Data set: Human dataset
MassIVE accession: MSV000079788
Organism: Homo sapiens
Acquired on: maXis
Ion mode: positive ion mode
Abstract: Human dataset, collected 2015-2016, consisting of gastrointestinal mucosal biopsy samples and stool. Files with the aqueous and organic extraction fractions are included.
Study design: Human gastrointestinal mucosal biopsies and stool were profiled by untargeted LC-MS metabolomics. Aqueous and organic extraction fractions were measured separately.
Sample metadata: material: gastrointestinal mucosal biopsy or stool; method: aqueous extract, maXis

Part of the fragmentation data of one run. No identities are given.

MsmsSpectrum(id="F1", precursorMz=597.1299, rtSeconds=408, peakList=[(133.090, 3), (149.025, 9), (177.060, 5), (189.022, 3), (207.034, 6), (225.046, 4), (233.012, 8), (243.055, 7), (245.077, 4), (251.024, 17), (252.025, 3), (269.035, 17), (270.036, 3), (281.052, 71), (282.056, 13), (283.059, 4), (287.041, 3), (288.170, 3), (299.063, 100), (300.064, 19), (301.065, 3), (317.073, 25), (318.080, 5), (375.040, 7), (376.039, 3), (393.048, 15), (394.055, 4), (411.062, 4)])

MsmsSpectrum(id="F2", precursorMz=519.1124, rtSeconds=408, peakList=[(149.024, 24), (163.010, 9), (177.053, 11), (189.025, 53), (190.025, 12), (197.011, 10), (207.033, 57), (208.040, 12), (225.046, 53), (233.013, 94), (243.056, 33), (251.024, 94), (252.026, 15), (261.077, 9), (269.035, 92), (270.035, 18), (287.046, 8), (294.126, 11), (297.023, 42), (299.017, 16), (301.035, 11), (315.034, 100), (316.033, 15), (317.031, 23), (323.080, 8), (325.066, 8), (333.043, 35), (335.041, 11)])

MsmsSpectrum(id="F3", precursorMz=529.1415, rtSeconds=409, peakList=[(144.999, 7), (149.026, 15), (177.054, 8), (189.023, 15), (207.036, 28), (223.049, 5), (223.100, 5), (225.044, 31), (226.046, 4), (233.013, 33), (234.022, 5), (236.921, 5), (243.057, 18), (245.079, 5), (250.990, 9), (251.026, 47), (252.025, 7), (269.036, 61), (270.041, 9), (271.036, 5), (287.046, 11), (307.051, 95), (308.055, 17), (309.051, 6), (325.062, 100), (326.066, 23), (327.066, 5), (335.007, 5)])

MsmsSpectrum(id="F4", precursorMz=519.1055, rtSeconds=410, peakList=[(149.022, 23), (177.052, 9), (189.020, 44), (207.031, 44), (208.030, 13), (225.042, 48), (233.010, 50), (243.051, 38), (245.076, 10), (251.023, 51), (269.031, 100), (270.040, 8), (276.979, 9), (287.039, 19), (297.017, 25), (298.017, 7), (299.014, 16), (299.057, 8), (307.047, 8), (315.029, 80), (316.032, 12), (317.028, 18), (318.035, 9), (333.038, 32), (334.036, 9), (335.036, 11), (366.157, 8), (519.103, 9)])

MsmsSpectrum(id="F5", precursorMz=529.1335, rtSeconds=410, peakList=[(149.022, 16), (176.064, 5), (177.050, 6), (189.021, 14), (207.031, 27), (218.002, 4), (225.041, 23), (233.010, 36), (240.137, 4), (243.054, 9), (245.077, 5), (246.080, 4), (248.971, 4), (251.021, 41), (251.068, 5), (252.022, 10), (269.032, 59), (270.036, 7), (271.045, 4), (287.043, 5), (288.043, 4), (307.046, 75), (308.050, 13), (309.045, 6), (325.056, 100), (326.060, 16), (377.029, 4), (500.870, 4)])

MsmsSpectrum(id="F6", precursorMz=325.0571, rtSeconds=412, peakList=[(104.073, 12), (129.067, 13), (130.051, 10), (132.974, 14), (149.022, 100), (150.026, 18), (152.051, 11), (163.007, 9), (168.006, 15), (169.015, 10), (177.051, 10), (178.059, 13), (178.980, 15), (179.980, 15), (189.022, 11), (196.995, 13), (204.962, 11), (207.029, 24), (223.005, 9), (225.043, 18), (226.013, 10), (239.971, 19), (241.050, 9), (242.964, 10), (251.020, 14), (269.042, 11), (280.031, 10), (325.056, 13)])

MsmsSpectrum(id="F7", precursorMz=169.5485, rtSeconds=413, peakList=[(92.027, 8), (105.029, 8), (112.000, 10), (113.960, 6), (114.966, 8), (116.936, 9), (121.006, 17), (121.025, 23), (125.966, 5), (127.052, 5), (130.011, 53), (132.924, 7), (138.984, 8), (144.995, 13), (145.043, 8), (148.090, 7), (149.023, 100), (149.980, 4), (150.029, 6), (150.980, 5), (152.074, 9), (152.965, 6), (156.009, 6), (160.991, 19), (161.993, 6), (163.004, 15), (163.960, 8), (166.977, 7)])

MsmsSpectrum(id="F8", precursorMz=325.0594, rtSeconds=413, peakList=[(102.992, 11), (130.007, 13), (139.019, 14), (139.080, 13), (144.957, 13), (148.967, 12), (149.024, 100), (150.023, 19), (151.026, 12), (161.097, 12), (177.001, 20), (189.018, 24), (192.957, 20), (207.029, 18), (214.932, 12), (222.974, 12), (223.038, 11), (224.025, 11), (225.006, 12), (225.042, 27), (227.001, 23), (233.011, 13), (237.987, 12), (243.056, 12), (251.017, 15), (258.075, 11), (279.039, 13), (287.035, 12)])

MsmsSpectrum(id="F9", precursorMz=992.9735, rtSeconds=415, peakList=[(110.070, 23), (120.080, 100), (121.083, 19), (129.101, 43), (136.075, 37), (149.021, 20), (159.092, 54), (199.107, 20), (199.175, 21), (201.085, 23), (204.085, 17), (215.097, 18), (226.086, 20), (227.105, 32), (244.091, 42), (245.085, 19), (262.105, 34), (300.154, 21), (312.158, 20), (314.166, 18), (409.205, 20), (460.221, 24), (504.226, 17), (586.321, 18), (675.324, 17), (707.304, 27), (733.397, 20), (798.402, 18)])

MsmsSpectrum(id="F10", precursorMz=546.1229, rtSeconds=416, peakList=[(149.022, 45), (187.021, 13), (189.020, 24), (207.032, 20), (208.033, 9), (215.049, 13), (225.006, 24), (225.042, 27), (227.004, 13), (233.011, 16), (234.998, 12), (235.024, 21), (243.052, 16), (248.053, 13), (251.022, 53), (266.957, 9), (267.974, 9), (269.031, 30), (270.036, 9), (276.976, 9), (279.030, 37), (319.037, 12), (323.017, 23), (324.038, 43), (325.032, 18), (342.047, 100), (343.051, 18), (360.053, 13)])

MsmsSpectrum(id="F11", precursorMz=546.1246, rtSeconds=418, peakList=[(149.022, 55), (169.023, 10), (177.055, 17), (189.023, 23), (207.030, 27), (225.040, 24), (233.012, 33), (235.003, 11), (235.027, 20), (240.021, 11), (243.052, 20), (245.081, 13), (248.945, 12), (251.022, 72), (251.072, 10), (252.026, 14), (269.031, 59), (270.034, 13), (279.028, 25), (287.036, 13), (297.063, 15), (323.018, 23), (324.039, 52), (328.039, 10), (342.049, 100), (360.056, 23), (374.705, 11), (494.000, 19)])

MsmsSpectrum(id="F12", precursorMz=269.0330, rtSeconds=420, peakList=[(102.998, 7), (112.004, 6), (121.008, 7), (121.028, 14), (123.990, 6), (149.023, 100), (150.024, 8), (150.981, 7), (153.994, 8), (157.999, 10), (166.000, 7), (176.986, 6), (177.052, 11), (178.979, 6), (191.984, 10), (193.992, 11), (194.974, 7), (195.016, 7), (196.977, 14), (202.998, 10), (204.019, 7), (216.073, 6), (220.948, 10), (225.003, 8), (226.041, 6), (240.962, 11), (243.015, 9), (243.068, 6)])

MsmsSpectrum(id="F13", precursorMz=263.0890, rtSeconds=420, peakList=[(93.988, 13), (102.995, 23), (112.000, 29), (121.005, 13), (121.031, 7), (130.009, 40), (138.997, 7), (139.015, 26), (149.023, 28), (150.029, 10), (167.997, 28), (169.994, 6), (172.011, 10), (177.001, 25), (178.001, 6), (181.013, 18), (186.006, 48), (189.025, 16), (195.012, 100), (204.016, 47), (204.980, 8), (206.013, 9), (207.032, 14), (209.030, 9), (225.040, 11), (233.010, 10), (241.010, 9), (251.020, 8)])

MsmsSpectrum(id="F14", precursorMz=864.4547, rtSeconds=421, peakList=[(110.073, 11), (120.082, 19), (129.102, 70), (136.075, 25), (166.089, 11), (169.129, 14), (172.071, 10), (172.112, 15), (185.055, 11), (200.137, 13), (216.100, 11), (217.138, 24), (227.102, 16), (230.114, 15), (241.081, 10), (242.110, 15), (242.152, 14), (244.139, 10), (245.078, 100), (246.080, 28), (254.149, 16), (277.147, 10), (302.158, 11), (315.170, 10), (405.238, 12), (561.226, 11), (588.292, 10), (644.010, 16)])

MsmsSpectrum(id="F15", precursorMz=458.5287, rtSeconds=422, peakList=[(99.084, 11), (111.926, 12), (123.122, 11), (126.927, 12), (149.024, 51), (149.057, 11), (177.054, 100), (189.019, 20), (195.006, 12), (198.094, 11), (205.038, 11), (207.034, 18), (216.956, 11), (218.017, 11), (223.047, 12), (223.098, 15), (225.047, 15), (231.056, 15), (233.011, 17), (243.050, 17), (270.038, 17), (278.080, 12), (281.050, 28), (290.931, 13), (295.953, 13), (299.066, 15), (316.009, 11), (360.110, 11)])

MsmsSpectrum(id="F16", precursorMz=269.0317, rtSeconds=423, peakList=[(115.969, 11), (121.030, 24), (130.006, 10), (131.092, 8), (139.015, 16), (149.023, 100), (150.026, 16), (151.978, 13), (152.981, 9), (153.992, 8), (158.004, 13), (166.008, 13), (175.986, 9), (176.984, 10), (177.063, 13), (186.143, 10), (191.989, 11), (193.991, 9), (195.011, 9), (202.998, 12), (220.953, 11), (220.976, 10), (225.003, 16), (227.079, 8), (235.025, 9), (238.965, 9), (243.105, 9), (265.125, 11)])

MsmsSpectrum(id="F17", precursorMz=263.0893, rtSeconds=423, peakList=[(92.026, 6), (93.989, 12), (102.993, 35), (112.000, 21), (121.005, 10), (130.010, 34), (138.994, 6), (139.013, 17), (141.014, 6), (149.024, 27), (154.031, 7), (160.990, 11), (163.006, 6), (167.995, 11), (173.022, 6), (177.001, 25), (177.055, 8), (181.016, 9), (186.004, 38), (189.025, 11), (195.011, 100), (204.017, 54), (204.982, 7), (207.035, 7), (209.024, 6), (222.990, 11), (225.040, 21), (237.038, 6)])

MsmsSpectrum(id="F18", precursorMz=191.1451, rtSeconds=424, peakList=[(92.024, 12), (93.991, 40), (98.876, 13), (102.992, 36), (106.066, 10), (112.001, 31), (121.004, 15), (121.028, 22), (121.965, 12), (124.008, 15), (127.957, 14), (130.009, 100), (130.075, 12), (136.986, 10), (139.016, 48), (141.981, 11), (144.023, 15), (144.996, 13), (149.021, 50), (151.061, 10), (156.998, 13), (158.036, 12), (160.985, 13), (163.004, 10), (172.092, 13), (172.956, 15), (181.018, 12), (189.021, 21)])

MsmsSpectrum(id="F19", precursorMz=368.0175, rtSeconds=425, peakList=[(121.029, 7), (128.993, 7), (131.088, 6), (149.023, 100), (150.027, 9), (163.935, 6), (163.996, 6), (177.051, 7), (178.991, 7), (189.023, 8), (194.992, 7), (195.010, 7), (207.032, 7), (207.946, 7), (208.000, 7), (211.036, 6), (211.978, 7), (234.998, 10), (235.937, 8), (236.997, 11), (237.059, 7), (243.053, 7), (250.017, 7), (251.917, 9), (257.105, 6), (297.079, 7), (311.952, 7), (332.284, 7)])

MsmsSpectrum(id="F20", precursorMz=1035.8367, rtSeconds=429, peakList=[(104.052, 32), (120.080, 73), (129.103, 48), (130.064, 60), (136.073, 34), (147.115, 48), (155.080, 28), (159.091, 100), (187.110, 28), (245.095, 79), (246.182, 28), (261.158, 34), (298.170, 37), (341.144, 37), (344.166, 43), (345.164, 29), (347.222, 35), (348.228, 34), (413.189, 31), (431.194, 26), (490.283, 70), (538.772, 26), (542.227, 42), (543.223, 31), (574.787, 30), (707.307, 28), (797.401, 33), (820.381, 27)])

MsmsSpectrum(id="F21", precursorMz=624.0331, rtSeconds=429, peakList=[(245.936, 1), (289.942, 1), (331.952, 2), (333.948, 1), (351.959, 1), (393.968, 3), (413.976, 2), (415.971, 2), (455.986, 3), (475.993, 4), (477.988, 5), (540.005, 13), (541.009, 2), (558.014, 5), (622.030, 100), (624.031, 3)])

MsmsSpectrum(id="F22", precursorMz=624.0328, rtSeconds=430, peakList=[(269.936, 1), (289.943, 2), (290.928, 1), (291.939, 1), (331.954, 2), (351.961, 2), (393.970, 4), (413.975, 2), (415.971, 2), (455.987, 3), (457.981, 2), (475.992, 4), (477.989, 6), (540.005, 14), (541.008, 2), (558.016, 5), (622.029, 100), (624.033, 3)])

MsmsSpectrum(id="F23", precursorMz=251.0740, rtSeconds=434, peakList=[(96.002, 12), (102.990, 12), (121.001, 23), (130.007, 14), (133.971, 26), (137.062, 14), (139.016, 22), (143.823, 12), (148.058, 13), (149.024, 100), (149.995, 13), (150.029, 12), (150.992, 15), (152.000, 12), (152.989, 14), (154.000, 13), (160.988, 12), (168.922, 13), (168.989, 13), (168.994, 12), (170.962, 16), (172.011, 16), (188.972, 12), (195.012, 24), (202.994, 13), (203.096, 14), (204.013, 26), (233.009, 12)])

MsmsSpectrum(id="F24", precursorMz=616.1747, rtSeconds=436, peakList=[(120.080, 4), (133.088, 3), (211.993, 4), (246.080, 3), (251.031, 4), (281.912, 3), (299.058, 5), (309.205, 3), (335.033, 3), (342.119, 4), (346.129, 3), (393.039, 3), (415.827, 3), (428.948, 3), (442.048, 3), (456.728, 3), (478.989, 5), (498.143, 3), (499.054, 3), (544.152, 3), (555.183, 4), (556.164, 3), (557.160, 47), (558.161, 12), (558.277, 3), (559.162, 6), (614.180, 6), (616.173, 100)])

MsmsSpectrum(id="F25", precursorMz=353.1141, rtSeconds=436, peakList=[(102.994, 19), (120.992, 8), (139.017, 15), (149.023, 52), (163.008, 8), (167.996, 18), (177.001, 21), (177.056, 9), (181.014, 8), (184.941, 8), (186.007, 31), (195.013, 100), (196.011, 15), (197.012, 9), (204.017, 34), (208.026, 9), (209.028, 8), (215.825, 12), (223.046, 13), (225.039, 16), (235.013, 9), (241.004, 11), (243.050, 10), (245.077, 16), (248.995, 9), (251.022, 10), (258.922, 9), (269.028, 11)])

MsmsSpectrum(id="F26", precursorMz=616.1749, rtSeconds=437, peakList=[(53.025, 3), (110.071, 3), (129.099, 3), (138.126, 2), (177.052, 3), (279.069, 3), (308.043, 3), (344.187, 3), (363.251, 3), (387.972, 3), (404.479, 3), (470.000, 3), (491.296, 3), (498.147, 9), (498.686, 3), (514.009, 3), (543.148, 3), (555.172, 6), (556.109, 3), (556.163, 3), (557.163, 58), (558.019, 4), (558.162, 21), (559.164, 5), (601.166, 3), (603.288, 3), (614.182, 11), (616.175, 100)])

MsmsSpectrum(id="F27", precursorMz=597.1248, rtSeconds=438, peakList=[(118.160, 6), (127.010, 6), (130.045, 6), (149.019, 7), (151.090, 6), (190.955, 6), (207.037, 10), (215.020, 6), (225.044, 9), (233.011, 12), (245.084, 6), (246.126, 6), (251.025, 16), (269.031, 18), (281.048, 72), (282.051, 12), (287.098, 5), (299.025, 6), (299.059, 100), (300.062, 21), (315.031, 6), (317.068, 30), (318.072, 6), (368.063, 6), (375.040, 7), (393.044, 27), (395.000, 6), (411.054, 9)])

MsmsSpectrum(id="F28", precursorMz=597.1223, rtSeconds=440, peakList=[(148.039, 8), (149.024, 10), (177.211, 9), (233.013, 14), (233.055, 7), (245.077, 9), (251.020, 12), (269.031, 11), (277.083, 7), (281.048, 59), (282.052, 10), (298.039, 8), (299.058, 100), (300.065, 15), (301.064, 11), (301.988, 7), (317.069, 40), (319.077, 9), (327.026, 7), (329.958, 9), (350.049, 7), (367.983, 7), (375.031, 10), (377.092, 7), (386.904, 13), (393.046, 17), (476.994, 8), (481.930, 7)])

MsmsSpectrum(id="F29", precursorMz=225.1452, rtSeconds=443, peakList=[(121.028, 13), (122.032, 2), (149.023, 100), (150.027, 16), (151.027, 2)])

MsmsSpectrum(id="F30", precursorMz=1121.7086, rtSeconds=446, peakList=[(120.080, 98), (129.102, 64), (136.076, 74), (183.148, 79), (204.134, 96), (217.064, 37), (221.128, 34), (244.091, 58), (284.194, 33), (286.120, 36), (314.115, 59), (315.129, 67), (317.218, 37), (326.170, 100), (343.195, 44), (428.214, 55), (454.228, 68), (478.192, 34), (525.268, 35), (631.336, 60), (741.322, 43), (794.402, 82), (795.406, 33), (907.485, 61), (908.486, 53), (1020.572, 46), (1021.575, 45), (1091.601, 52)])

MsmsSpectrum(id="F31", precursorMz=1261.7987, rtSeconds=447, peakList=[(120.081, 28), (129.102, 30), (136.074, 46), (183.149, 34), (185.127, 24), (204.134, 56), (244.092, 21), (314.115, 48), (315.126, 32), (326.171, 100), (388.255, 34), (427.202, 19), (428.211, 21), (429.181, 21), (454.228, 50), (525.266, 33), (542.229, 20), (631.340, 40), (670.290, 24), (741.324, 29), (794.404, 71), (795.407, 25), (907.486, 55), (908.493, 21), (1020.570, 31), (1021.567, 29), (1091.606, 36), (1092.615, 24)])

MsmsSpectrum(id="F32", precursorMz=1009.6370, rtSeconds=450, peakList=[(120.080, 100), (129.102, 75), (136.076, 86), (171.111, 36), (183.147, 81), (185.128, 33), (201.069, 27), (204.134, 69), (211.143, 43), (217.062, 40), (242.148, 61), (244.092, 72), (284.196, 42), (313.186, 40), (314.115, 64), (315.128, 85), (326.171, 84), (327.240, 33), (355.232, 25), (426.265, 27), (428.213, 37), (429.178, 28), (454.234, 29), (631.338, 40), (794.403, 85), (795.411, 33), (907.487, 38), (908.484, 31)])

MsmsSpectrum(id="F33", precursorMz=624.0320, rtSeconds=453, peakList=[(289.941, 1), (331.953, 2), (351.959, 1), (393.969, 3), (413.975, 2), (415.972, 1), (455.986, 3), (475.992, 3), (477.989, 5), (540.004, 13), (541.008, 2), (558.014, 4), (622.029, 100), (624.033, 2)])

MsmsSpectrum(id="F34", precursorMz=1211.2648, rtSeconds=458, peakList=[(120.081, 47), (129.064, 20), (129.101, 29), (136.076, 25), (146.027, 26), (185.127, 32), (240.097, 24), (256.165, 24), (258.107, 25), (272.171, 44), (274.081, 20), (284.068, 41), (284.196, 20), (292.094, 23), (302.078, 100), (303.083, 21), (320.092, 83), (415.163, 79), (416.165, 30), (433.171, 51), (442.230, 28), (484.250, 74), (485.255, 20), (562.218, 52), (644.277, 55), (645.281, 22), (761.315, 29), (772.345, 28)])

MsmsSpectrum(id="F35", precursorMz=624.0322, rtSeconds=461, peakList=[(289.943, 1), (290.924, 1), (329.959, 1), (331.953, 2), (351.958, 2), (353.957, 1), (393.970, 4), (413.976, 2), (415.970, 2), (455.986, 3), (475.993, 3), (477.988, 6), (540.005, 14), (541.008, 2), (558.016, 5), (622.029, 100), (624.031, 3)])

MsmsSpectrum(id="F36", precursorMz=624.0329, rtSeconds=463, peakList=[(289.942, 2), (311.945, 1), (331.953, 2), (351.958, 2), (393.969, 4), (413.975, 3), (415.971, 2), (455.987, 4), (457.981, 1), (475.993, 4), (477.988, 7), (478.988, 1), (540.005, 13), (541.006, 2), (558.015, 4), (622.029, 100), (624.032, 2)])

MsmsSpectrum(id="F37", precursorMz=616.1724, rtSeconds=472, peakList=[(118.151, 12), (120.084, 15), (133.103, 11), (161.142, 12), (164.916, 15), (233.036, 11), (233.164, 11), (268.977, 11), (293.196, 14), (300.015, 12), (317.036, 16), (319.023, 12), (329.193, 11), (344.068, 13), (361.994, 13), (429.207, 13), (436.070, 12), (438.098, 11), (464.903, 12), (478.024, 13), (482.349, 12), (503.442, 12), (506.793, 12), (539.177, 11), (557.161, 38), (558.163, 12), (571.385, 11), (616.177, 100)])

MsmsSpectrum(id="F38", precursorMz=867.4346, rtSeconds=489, peakList=[(120.079, 13), (129.100, 8), (136.074, 11), (159.091, 12), (172.109, 8), (173.091, 6), (175.090, 9), (185.092, 9), (185.159, 6), (187.104, 8), (212.106, 6), (216.070, 6), (217.137, 8), (233.176, 6), (235.110, 10), (245.076, 100), (246.083, 9), (260.138, 6), (270.117, 7), (329.202, 7), (392.157, 8), (434.901, 6), (461.246, 6), (485.239, 7), (510.002, 6), (515.245, 7), (554.638, 6), (644.006, 8)])

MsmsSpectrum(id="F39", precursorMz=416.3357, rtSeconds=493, peakList=[(111.114, 14), (117.073, 12), (123.080, 12), (123.118, 12), (133.065, 40), (144.103, 16), (145.049, 15), (158.907, 12), (167.106, 13), (184.965, 11), (194.116, 11), (200.831, 11), (200.901, 12), (207.033, 13), (208.038, 20), (225.043, 13), (256.165, 11), (281.051, 23), (289.836, 11), (292.965, 15), (295.191, 14), (298.025, 11), (299.051, 25), (313.819, 12), (336.869, 12), (337.197, 16), (339.254, 14), (416.335, 100)])

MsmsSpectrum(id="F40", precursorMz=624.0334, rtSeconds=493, peakList=[(125.991, 1), (291.937, 1), (331.953, 2), (351.959, 1), (393.969, 4), (413.976, 2), (415.973, 2), (455.986, 4), (475.992, 4), (477.988, 7), (540.005, 13), (541.009, 2), (558.015, 5), (622.029, 100), (624.032, 2)])

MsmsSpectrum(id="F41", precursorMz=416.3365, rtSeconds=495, peakList=[(97.101, 12), (103.034, 10), (107.088, 10), (144.100, 12), (145.050, 21), (147.119, 10), (149.131, 14), (162.113, 16), (177.052, 12), (194.939, 9), (202.986, 9), (207.031, 13), (219.917, 10), (225.039, 12), (230.015, 9), (233.010, 15), (251.021, 17), (257.924, 10), (265.089, 11), (272.799, 9), (281.044, 15), (282.050, 14), (297.189, 10), (299.055, 15), (316.076, 9), (339.253, 13), (366.752, 9), (416.335, 100)])

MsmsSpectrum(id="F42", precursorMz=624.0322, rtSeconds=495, peakList=[(269.936, 1), (289.943, 1), (290.927, 1), (331.952, 2), (351.958, 1), (393.970, 3), (413.975, 2), (415.971, 2), (455.986, 3), (475.992, 3), (477.989, 4), (540.005, 12), (541.005, 2), (558.014, 4), (622.029, 100), (624.034, 2)])

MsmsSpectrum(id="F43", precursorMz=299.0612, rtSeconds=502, peakList=[(133.016, 9), (205.016, 9), (207.032, 23), (208.032, 8), (209.010, 17), (223.026, 9), (225.042, 62), (226.041, 18), (227.030, 12), (229.004, 14), (248.988, 48), (249.990, 20), (250.988, 13), (254.286, 8), (265.019, 77), (266.022, 22), (266.999, 76), (267.999, 26), (268.995, 24), (276.999, 10), (281.051, 60), (282.051, 44), (282.280, 22), (283.030, 100), (284.030, 78), (285.026, 23), (286.023, 15), (299.061, 93)])

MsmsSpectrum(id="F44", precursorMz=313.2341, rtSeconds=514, peakList=[(113.005, 3), (136.061, 4), (136.972, 3), (149.029, 4), (176.973, 3), (179.140, 3), (187.115, 3), (191.009, 5), (194.825, 3), (194.947, 3), (197.157, 3), (202.242, 3), (207.032, 6), (207.064, 3), (209.012, 4), (218.872, 4), (223.061, 4), (225.043, 26), (226.042, 9), (228.029, 4), (231.900, 3), (238.957, 3), (254.140, 3), (261.136, 3), (266.994, 5), (283.029, 4), (287.149, 3), (313.234, 100)])

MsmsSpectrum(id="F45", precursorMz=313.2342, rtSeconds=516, peakList=[(109.095, 6), (116.974, 5), (117.999, 6), (135.970, 5), (147.117, 6), (149.008, 6), (149.056, 6), (153.043, 6), (157.981, 6), (158.909, 7), (171.125, 6), (172.859, 6), (173.128, 6), (176.973, 5), (177.060, 8), (197.155, 5), (207.032, 14), (209.011, 10), (211.100, 6), (223.063, 7), (225.044, 21), (226.045, 6), (227.021, 6), (262.893, 7), (282.272, 6), (283.040, 6), (299.059, 10), (313.234, 100)])

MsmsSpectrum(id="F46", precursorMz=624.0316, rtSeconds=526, peakList=[(269.936, 1), (289.942, 1), (290.927, 1), (331.952, 2), (351.961, 1), (393.969, 4), (413.976, 3), (415.971, 2), (455.986, 3), (457.983, 1), (475.993, 4), (477.989, 7), (540.005, 16), (541.006, 2), (558.016, 4), (622.029, 100), (624.033, 3)])

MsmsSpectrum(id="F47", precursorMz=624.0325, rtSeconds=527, peakList=[(289.943, 1), (331.952, 1), (351.958, 1), (393.969, 2), (413.976, 2), (415.971, 2), (455.986, 2), (475.991, 2), (477.988, 4), (540.005, 11), (541.007, 1), (558.015, 4), (622.029, 100), (624.031, 2)])

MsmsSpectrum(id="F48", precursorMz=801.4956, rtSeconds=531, peakList=[(103.054, 12), (104.051, 11), (129.099, 24), (167.075, 12), (168.104, 11), (181.101, 11), (199.102, 11), (203.090, 19), (252.131, 17), (255.110, 20), (294.194, 11), (392.897, 11), (421.708, 11), (427.178, 11), (438.290, 17), (443.528, 11), (479.182, 12), (517.164, 11), (538.257, 11), (555.298, 16), (626.692, 11), (681.300, 11), (688.422, 13), (716.432, 12), (717.938, 12), (735.945, 12), (738.136, 13), (801.492, 100)])

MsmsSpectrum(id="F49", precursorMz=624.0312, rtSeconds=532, peakList=[(287.947, 1), (289.942, 1), (331.952, 2), (351.959, 2), (353.955, 1), (393.970, 3), (395.967, 1), (413.974, 2), (415.972, 2), (455.986, 2), (457.980, 1), (475.992, 3), (477.988, 5), (540.005, 12), (541.005, 2), (558.014, 4), (622.029, 100), (624.033, 2)])

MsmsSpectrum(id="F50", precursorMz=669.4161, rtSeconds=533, peakList=[(129.103, 3), (142.076, 3), (165.087, 5), (206.050, 3), (214.125, 3), (226.008, 3), (270.917, 3), (333.393, 3), (347.122, 4), (362.770, 3), (365.273, 3), (399.858, 3), (424.067, 3), (477.986, 6), (483.869, 3), (510.338, 3), (517.083, 3), (522.139, 3), (540.006, 7), (557.079, 3), (583.504, 3), (611.592, 3), (622.027, 40), (623.029, 7), (624.050, 3), (624.098, 3), (629.232, 3), (669.417, 100)])

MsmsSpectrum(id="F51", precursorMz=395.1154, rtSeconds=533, peakList=[(76.977, 9), (105.070, 10), (136.927, 9), (143.113, 9), (157.978, 9), (172.950, 9), (173.007, 10), (173.078, 9), (177.023, 9), (183.056, 10), (198.013, 10), (203.170, 9), (241.870, 9), (260.834, 10), (260.882, 9), (263.057, 10), (271.949, 10), (277.980, 10), (283.044, 9), (293.812, 8), (302.059, 10), (311.913, 9), (313.245, 9), (317.173, 10), (319.013, 9), (323.899, 9), (349.160, 8), (395.116, 100)])
